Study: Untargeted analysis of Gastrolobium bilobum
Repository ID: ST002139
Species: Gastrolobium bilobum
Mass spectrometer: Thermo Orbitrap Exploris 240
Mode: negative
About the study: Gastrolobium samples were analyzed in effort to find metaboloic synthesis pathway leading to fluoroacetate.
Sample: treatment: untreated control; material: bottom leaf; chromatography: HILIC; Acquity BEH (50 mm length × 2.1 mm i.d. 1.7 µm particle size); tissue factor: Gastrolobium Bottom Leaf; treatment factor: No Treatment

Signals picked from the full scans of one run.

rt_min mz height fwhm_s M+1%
0.16 191.020 9.6e4 4 -
0.16 148.050 9.1e4 1 -
0.16 263.165 8.6e4 1 -
0.16 102.932 8.5e4 3 -
0.16 88.004 8.3e4 2 -
0.16 145.942 6.2e4 2 -
0.16 290.140 5.6e4 1 -
0.16 114.934 4.9e4 1 -
0.17 382.333 6.1e5 1 21
0.17 80.975 3.4e5 2 -
0.17 580.339 3.2e5 1 39
0.17 195.139 2.8e5 1 -
0.17 395.244 2.4e5 1 24
0.17 189.932 1.8e5 2 -
0.17 82.972 1.5e5 1 -
0.17 63.993 1.5e5 1 -
0.17 393.197 1.4e5 1 -
0.17 596.334 1.4e5 1 35
0.17 528.088 1.4e5 1 -
0.17 338.161 1.4e5 1 -
0.17 530.085 1.4e5 1 -
0.17 142.929 1.3e5 3 -
0.17 399.323 1.2e5 1 -
0.17 265.148 1.2e5 1 -
0.17 339.200 1.1e5 1 -
0.17 171.066 1.1e5 2 -
0.17 372.304 1.0e5 1 -
0.17 353.200 8.8e4 1 -
0.17 117.929 8.2e4 2 -
0.17 437.257 8.1e4 1 -
0.17 289.181 7.9e4 1 -
0.17 62.985 7.6e4 2 -
0.17 511.328 6.8e4 1 -
0.17 395.190 5.9e4 1 -
0.17 145.931 5.5e4 1 -
0.17 311.169 4.5e5 1 20
0.17 325.184 3.5e5 1 26
0.17 297.153 2.9e5 1 22
0.17 534.989 2.8e5 1 -
0.17 403.306 2.1e5 1 -
0.17 285.909 2.0e5 3 -
0.17 379.195 1.9e5 1 -
0.17 277.184 1.4e5 1 -
0.17 503.067 1.4e5 1 -
0.17 216.088 1.4e5 1 -
0.17 60.780 1.3e5 1 -
0.17 317.139 1.2e5 1 -
0.17 78.919 1.1e5 1 -
0.17 477.254 1.1e5 1 -
0.17 80.917 1.0e5 1 -
0.17 537.294 9.0e4 1 -
0.17 307.192 8.6e4 2 -
0.17 540.983 8.5e4 1 -
0.17 305.216 8.2e4 1 -
0.17 303.160 8.1e4 1 -
0.17 409.223 7.1e4 1 -
0.17 336.120 6.1e4 1 -
0.17 60.558 5.9e4 1 -
0.17 118.924 5.8e4 5 -
0.17 279.161 5.5e4 3 -
0.17 296.150 5.5e4 1 -
0.17 536.987 6.0e5 1 29
0.17 277.145 6.0e5 1 19
0.17 395.291 4.6e5 1 29
0.17 564.006 2.4e5 1 29
0.17 377.197 2.2e5 1 -
0.17 410.291 2.0e5 1 -
0.17 355.176 1.9e5 1 -
0.17 393.277 1.9e5 1 -
0.17 294.135 1.4e5 1 -
0.17 400.262 1.3e5 1 -
0.17 355.158 1.2e5 1 -
0.17 685.261 1.2e5 1 -
0.17 273.098 1.2e5 2 -
0.17 165.019 1.1e5 2 -
0.17 440.224 1.0e5 1 -
0.17 396.312 9.9e4 1 -
0.17 297.244 9.7e4 1 -
0.17 364.286 9.1e4 1 -
0.17 419.203 8.8e4 1 -
0.17 337.214 8.8e4 1 -
0.17 194.082 8.1e4 1 -
0.17 395.207 6.5e4 1 -
0.17 362.876 6.3e4 5 -
0.17 157.872 6.1e4 1 -
0.17 278.140 5.5e4 1 -
0.17 285.065 5.4e4 1 -
0.17 186.934 5.4e4 2 -
0.17 321.171 5.1e4 1 -
0.17 261.098 4.9e4 3 -
0.17 166.051 4.7e4 1 -
0.17 433.284 4.7e5 1 22
0.17 398.328 4.6e5 1 -
0.17 325.166 2.6e5 1 -
0.17 235.072 2.5e5 1 -
0.17 271.082 2.4e5 1 -
0.17 413.302 2.0e5 1 25
0.17 167.108 1.7e5 1 -
0.17 347.161 1.5e5 1 -
0.17 446.222 1.4e5 1 -
0.17 562.008 1.3e5 1 -
0.17 386.283 1.0e5 1 -
0.17 683.262 9.8e4 1 -
0.17 441.297 9.8e4 1 -
0.17 239.903 8.8e4 3 -
0.17 425.253 6.1e4 1 -
0.17 158.975 5.6e4 2 -
0.17 457.263 5.2e4 1 -
0.17 272.187 5.2e4 1 -
0.17 101.024 5.1e4 3 -
0.18 308.150 3.9e5 1 22
0.18 430.318 3.7e5 2 -
0.18 427.282 2.8e5 1 24
0.18 195.103 2.7e5 1 -
0.18 353.161 1.7e5 1 -
0.18 420.289 1.6e5 2 -
0.18 179.046 1.4e5 1 -
0.18 341.197 1.2e5 1 -
0.18 323.223 1.1e5 1 -
0.18 151.113 9.3e4 1 -
0.18 280.155 8.7e4 1 -
0.18 325.238 7.7e4 1 -
0.18 301.111 6.0e4 1 -
0.18 297.047 5.3e4 2 -
0.18 428.302 5.5e5 1 -
0.18 311.223 4.8e5 1 22
0.18 299.259 4.7e5 1 18
0.18 297.207 3.1e5 1 25
0.18 418.273 2.3e5 1 35
0.18 384.215 1.9e5 1 27
0.18 458.287 1.8e5 1 -
0.18 432.271 1.6e5 1 -
0.18 232.098 1.4e5 1 -
0.18 152.035 1.4e5 1 -
0.18 439.307 1.1e5 1 -
0.18 169.834 1.0e5 2 -
0.18 387.286 8.1e4 1 -
0.18 353.085 7.9e4 1 -
0.18 224.166 7.6e4 1 -
0.18 227.060 6.8e4 3 -
0.18 323.150 6.4e4 2 -
0.18 129.019 6.4e4 2 -
0.18 249.942 6.0e4 5 -
0.18 387.251 5.4e4 1 -
0.18 355.213 5.3e4 1 -
0.18 251.129 5.0e4 3 -
0.18 333.208 4.7e4 2 -
0.18 138.020 5.5e5 1 -
0.18 412.307 5.2e5 1 -
0.18 445.292 5.0e5 1 25
0.18 501.269 4.3e5 1 26
0.18 165.031 3.8e5 1 -
0.18 311.150 2.9e5 1 20
0.18 403.281 1.5e5 1 -
0.18 281.140 1.5e5 1 -
0.18 385.235 1.4e5 1 -
0.18 220.098 1.4e5 1 -
0.18 302.088 1.4e5 1 -
0.18 404.241 1.3e5 1 -
0.18 313.166 1.2e5 2 -
0.18 297.171 1.1e5 1 -
0.18 249.150 9.6e4 1 -
0.18 280.119 8.0e4 1 -
0.18 210.077 7.6e4 1 -
0.18 417.261 6.0e4 1 -
0.18 200.986 5.9e4 1 -
0.18 305.012 5.8e4 1 -
0.18 426.286 5.1e4 1 -
0.18 135.971 5.1e4 2 -
0.18 473.283 5.9e5 1 48
0.18 283.192 5.2e5 1 13
0.18 341.161 2.7e5 1 21
0.18 421.142 2.5e5 1 31
0.18 309.207 1.3e5 1 -
0.18 377.230 1.2e5 1 -
0.18 242.946 1.2e5 1 -
0.18 518.259 1.1e5 1 -
0.18 394.219 1.1e5 1 -
0.18 371.153 1.1e5 1 -
0.18 267.160 1.1e5 1 -
0.18 455.263 9.4e4 1 -
0.18 299.125 9.3e4 1 -
0.18 385.296 9.1e4 1 -
0.18 311.187 9.0e4 2 -
0.18 432.174 7.9e4 1 -
0.18 307.080 7.3e4 1 -
0.18 323.186 7.0e4 2 -
0.18 315.145 6.3e4 2 -
0.18 391.200 5.9e4 1 -
0.18 487.248 5.7e4 1 -
0.18 371.244 5.1e4 1 -
0.18 271.228 5.7e5 1 18
0.18 430.227 5.4e5 1 24
0.18 269.176 2.9e5 1 -
0.18 179.010 2.8e5 1 -
0.18 403.208 2.5e5 1 27
0.18 249.998 2.3e5 1 -
0.18 325.202 1.6e5 1 27
0.18 337.202 1.5e5 1 -
0.18 321.139 1.1e5 1 -
0.18 281.176 9.8e4 2 -
0.18 341.176 8.3e4 1 -
0.18 225.077 7.5e4 1 -
0.18 492.293 7.4e4 1 -
0.18 251.165 7.3e4 1 -
0.18 217.035 7.3e4 1 -
0.18 353.233 6.9e4 1 -
0.18 401.266 6.5e4 1 -
0.18 285.244 6.4e4 1 -
0.18 325.129 6.4e4 1 -
0.18 305.176 5.4e4 1 -
0.18 349.867 5.4e4 2 -
0.19 310.997 6.0e5 1 -
0.19 240.161 4.6e5 1 15
0.19 392.081 4.5e5 1 22
0.19 416.338 3.8e5 1 19
0.19 309.171 2.6e5 1 -
0.19 418.220 2.5e5 1 -
0.19 200.104 2.4e5 1 -
0.19 241.145 2.2e5 1 21
0.19 449.324 2.2e5 1 -
0.19 255.160 2.1e5 1 26
0.19 312.994 2.0e5 1 -
0.19 432.333 1.9e5 1 -
0.19 449.279 1.8e5 1 25
0.19 267.066 1.5e5 1 -
0.19 401.230 1.2e5 1 -
0.19 169.051 1.1e5 1 -
0.19 257.139 1.0e5 1 -
0.19 434.215 8.7e4 1 -
0.19 425.327 8.6e4 1 -
0.19 225.150 8.6e4 2 -
0.19 353.197 6.3e4 1 -
0.19 327.145 6.3e4 1 -
0.19 297.135 6.1e4 1 -
0.19 247.119 5.9e4 1 -
0.19 241.156 5.8e4 1 -
0.19 327.254 5.7e4 1 -
0.19 337.173 5.4e5 1 12
0.19 313.239 4.8e5 2 20
0.19 320.183 4.7e5 1 14
0.19 274.177 4.5e5 1 -
0.19 165.056 4.5e5 1 -
0.19 433.328 4.2e5 1 24
0.19 446.313 2.4e5 1 -
0.19 299.150 2.4e5 1 -
0.19 209.155 2.1e5 1 -
0.19 310.154 1.6e5 1 -
0.19 499.172 1.5e5 1 -
0.19 287.045 1.1e5 1 -
0.19 241.039 1.1e5 1 -
0.19 257.212 1.1e5 1 -
0.19 259.119 1.1e5 1 -
0.19 406.309 8.6e4 1 -
0.19 316.140 7.3e4 1 -
0.19 313.072 7.1e4 1 -
0.19 199.061 6.4e4 2 -
0.19 416.204 5.7e4 1 -
0.19 119.947 5.6e4 2 -
0.19 355.249 4.9e4 2 -
0.19 447.307 4.9e5 2 29
0.19 463.303 3.3e5 1 31
0.19 99.020 2.7e5 1 -
0.19 356.171 1.7e5 1 -
0.19 254.140 1.6e5 1 -
0.19 327.160 1.3e5 1 -
0.19 436.283 1.3e5 1 -
0.19 287.086 8.7e4 1 -
0.19 233.103 8.4e4 2 -
0.19 245.067 7.7e4 1 -
0.19 341.234 7.6e4 1 -
0.19 407.169 6.9e4 1 -
0.19 479.297 5.5e4 1 -
0.19 181.087 4.7e4 1 -
0.19 231.051 1.3e5 1 -
0.19 229.181 1.0e5 1 -
0.19 483.162 9.8e4 1 -
0.19 167.837 8.2e4 2 -
0.19 427.343 7.9e4 1 -
0.19 196.958 7.3e4 1 -
0.19 176.035 6.7e4 1 -
0.19 475.197 5.1e4 2 -
0.20 453.259 3.0e5 1 -
0.20 466.172 1.5e5 1 -
0.20 407.253 1.1e5 1 -
0.20 395.244 1.1e5 1 -
0.20 66.010 1.0e5 1 -
0.20 439.191 8.5e4 1 -
0.20 270.171 8.2e4 1 -
0.20 456.143 7.9e4 1 -
0.20 407.208 7.4e4 2 -
0.20 485.195 6.0e4 1 -
0.20 345.203 5.6e4 1 -
0.20 262.145 5.3e4 1 -
0.20 313.202 4.8e5 2 21
0.20 186.920 2.8e5 1 -
0.20 284.114 2.1e5 1 -
0.20 301.104 1.5e5 1 -
0.20 303.156 1.4e5 1 -
0.20 382.185 1.4e5 1 -
0.20 475.072 1.3e5 1 -
0.20 458.240 9.9e4 1 -
0.20 333.167 8.1e4 1 -
0.20 321.208 6.5e4 2 -
0.20 188.916 5.3e4 1 -
0.20 301.129 5.2e4 2 -
0.20 296.223 5.1e4 1 -
0.20 302.197 4.9e4 1 -
0.20 306.166 4.7e4 1 -
0.20 331.188 4.0e5 1 25
0.20 315.254 3.3e5 2 28
0.20 183.005 3.0e5 1 -
0.20 500.092 2.8e5 1 -
0.20 135.971 2.6e5 1 -
0.20 502.090 2.5e5 1 22
0.20 227.129 2.3e5 2 -
0.20 473.074 1.2e5 1 -
0.20 304.169 1.1e5 1 -
0.20 320.146 7.9e4 1 -
0.20 171.030 7.4e4 1 -
0.20 458.272 6.9e4 1 -
0.20 439.154 5.4e4 1 -
0.20 216.099 3.0e5 1 -
0.20 279.095 2.5e5 1 -
0.20 495.257 1.9e5 1 34
0.20 420.236 1.5e5 1 -
0.20 249.150 1.4e5 1 -
0.20 51.031 1.2e5 1 -
0.20 98.025 1.1e5 1 -
0.20 195.066 9.5e4 1 -
0.20 527.267 8.1e4 1 -
0.20 435.271 6.2e4 1 -
0.20 319.151 5.4e4 1 -
0.20 282.208 5.4e4 1 -
0.20 477.282 5.1e4 2 -
0.21 235.997 1.5e5 1 -
0.21 207.078 1.5e5 1 -
0.21 200.020 1.2e5 1 -
0.21 239.056 1.0e5 1 -
0.21 393.197 8.4e4 1 -
0.21 227.056 8.1e4 4 -
0.21 270.073 7.6e4 1 -
0.21 573.273 7.3e4 1 -
0.21 319.188 6.0e4 1 -
0.21 621.347 5.7e4 1 -
0.21 314.013 3.1e5 1 -
0.21 225.113 1.8e5 2 -
0.21 345.132 1.1e5 1 -
0.21 377.070 9.5e4 1 -
0.21 291.160 6.8e4 1 -
0.21 312.124 5.3e4 1 -
0.21 361.106 4.8e4 1 -
0.21 265.148 4.1e5 1 -
0.21 57.976 3.7e5 1 -
0.21 158.925 2.7e5 1 -
0.21 254.176 2.2e5 1 15
0.21 155.874 1.3e5 1 -
0.21 213.113 1.3e5 2 -
0.21 332.022 1.1e5 1 -
0.21 157.872 8.9e4 1 -
0.21 178.880 7.0e4 1 -
0.21 299.187 3.7e5 1 17
0.21 225.017 2.9e5 1 -
0.21 307.189 5.7e4 1 -
0.22 472.249 3.0e5 1 34
0.22 315.051 2.3e5 1 -
0.22 455.259 1.3e5 1 -
0.22 404.193 1.2e5 1 36
0.22 409.253 1.2e5 1 -
0.22 371.117 8.3e4 1 -
0.22 151.040 7.1e4 1 -
0.22 205.072 6.9e4 1 -
0.22 334.187 5.8e4 1 -
0.22 355.140 4.9e4 1 -
0.22 211.061 2.4e5 1 -
0.22 308.121 1.6e5 1 -
0.22 207.919 9.3e4 4 -
0.22 270.208 8.5e4 1 -
0.22 392.229 8.0e4 1 -
0.22 180.067 6.4e4 1 -
0.22 313.036 6.2e4 1 -
0.22 219.950 5.0e4 1 -
0.22 357.228 4.8e4 1 -
0.22 350.218 4.8e4 1 -
0.22 199.098 1.8e5 2 -
0.22 182.010 8.3e4 1 -
0.22 254.140 5.5e4 1 -
0.22 259.155 5.1e4 2 -
0.22 141.092 1.6e5 1 -
0.22 279.158 1.4e5 1 -
0.22 201.150 9.9e4 1 -
0.22 357.101 9.2e4 1 -
0.22 153.869 8.7e4 3 -
0.22 159.066 8.0e4 1 -
0.22 351.215 5.6e4 1 -
0.22 455.190 5.4e4 1 -
0.22 317.172 5.2e4 2 -
0.22 259.119 4.8e4 1 -
0.23 327.218 2.2e5 1 23
0.23 115.015 2.1e5 1 -
